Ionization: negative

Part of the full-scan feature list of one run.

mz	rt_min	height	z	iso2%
113.922	9.54	3.0e0	-	-
154.934	9.55	2.0e0	-	-
112.987	9.56	8.1e0	-	-
485.267	9.56	7.1e0	-	-
215.869	9.57	8.1e0	-	-
165.856	9.57	6.1e0	-	-
171.891	9.57	4.1e0	-	-
142.935	9.57	3.0e0	-	-
339.197	9.58	5.1e0	-	-
148.921	9.58	3.0e0	-	-
118.994	9.59	7.5e0	-	-
170.836	9.60	1.3e1	-	-
141.872	9.60	9.2e0	-	-
395.246	9.60	5.1e0	-	-
421.833	9.61	2.0e0	-	-
138.018	9.61	2.0e0	-	-
103.921	9.61	2.3e1	-	-
227.795	9.61	4.1e0	-	-
727.575	9.61	3.0e0	-	-
160.841	9.63	2.0e1	-	-
195.814	9.63	1.6e1	-	-
188.847	9.63	9.1e0	-	-
132.897	9.63	3.0e0	-	-
368.976	9.64	2.7e1	-	-
174.833	9.66	5.8e0	-	-
101.920	9.66	3.0e0	-	-
751.579	9.66	2.0e0	-	-
178.975	9.67	1.5e1	-	-
103.925	9.67	1.2e1	-	-
199.883	9.67	4.1e0	-	-
102.947	9.67	3.5e1	-	-
159.869	9.67	1.3e1	-	-
215.867	9.67	6.1e0	-	-
187.979	9.68	9.1e0	-	-
199.803	9.68	7.6e0	-	-
168.993	9.68	7.1e0	-	-
143.864	9.68	5.7e0	-	-
161.862	9.69	1.5e1	-	-
143.984	9.69	5.1e0	-	-
132.876	9.69	3.0e0	-	-
128.928	9.69	2.0e0	-	-
127.872	9.70	2.6e1	-	-
173.871	9.70	1.1e1	-	-
187.849	9.72	8.1e0	-	-
405.265	9.72	1.4e1	-	-
135.896	9.73	6.6e0	-	-
368.985	9.74	2.2e1	-	-
160.847	9.74	1.6e1	-	-
112.984	9.74	7.1e0	-	-
157.866	9.74	6.8e0	-	-
273.794	9.75	5.1e0	-	-
176.829	9.75	4.8e0	-	-
134.895	9.76	2.2e1	-	-
172.832	9.77	1.2e1	-	-
180.871	9.77	1.0e1	-	-
102.949	9.78	2.1e1	-	-
145.928	9.78	1.5e1	-	-
165.864	9.78	6.1e0	-	-
197.812	9.79	2.2e1	-	-
173.876	9.80	1.6e1	-	-
339.202	9.80	1.1e1	-	-
218.864	9.80	8.1e0	-	-
104.930	9.81	6.1e0	-	-
151.876	9.82	7.1e0	-	-
125.929	9.83	1.6e1	-	-
205.840	9.83	8.1e0	-	-
225.881	9.83	3.0e0	-	-
195.812	9.83	1.8e1	-	-
103.924	9.83	1.2e1	-	-
178.976	9.83	7.1e0	-	-
122.891	9.83	6.1e0	-	-
137.011	9.84	3.2e1	-	-
127.871	9.85	2.3e1	-	-
531.282	9.85	1.9e1	-	-
144.923	9.85	1.7e1	-	-
100.933	9.86	3.0e1	-	-
162.981	9.87	1.3e1	-	-
136.894	9.87	9.1e0	-	-
160.847	9.88	1.5e1	-	-
487.732	9.88	2.0e0	-	-
172.834	9.89	1.1e1	-	-
189.875	9.89	4.1e0	-	-
107.907	9.89	3.0e0	-	-
134.992	9.90	1.1e1	-	-
197.803	9.91	1.7e1	-	-
182.852	9.91	3.0e0	-	-
265.135	9.91	3.0e0	-	-
164.840	9.92	7.1e0	-	-
486.309	9.92	4.1e0	-	-
160.840	9.93	1.4e1	-	-
157.869	9.95	8.5e0	-	-
102.949	9.96	2.8e1	-	-
405.271	9.96	1.6e1	-	-
183.013	9.96	1.5e1	-	-
118.930	9.96	1.2e1	-	-
431.180	9.96	4.1e0	-	-
172.827	9.97	9.1e0	-	-
206.972	9.98	1.8e1	-	-
161.866	9.98	1.6e1	-	-
146.939	9.98	1.3e1	-	-
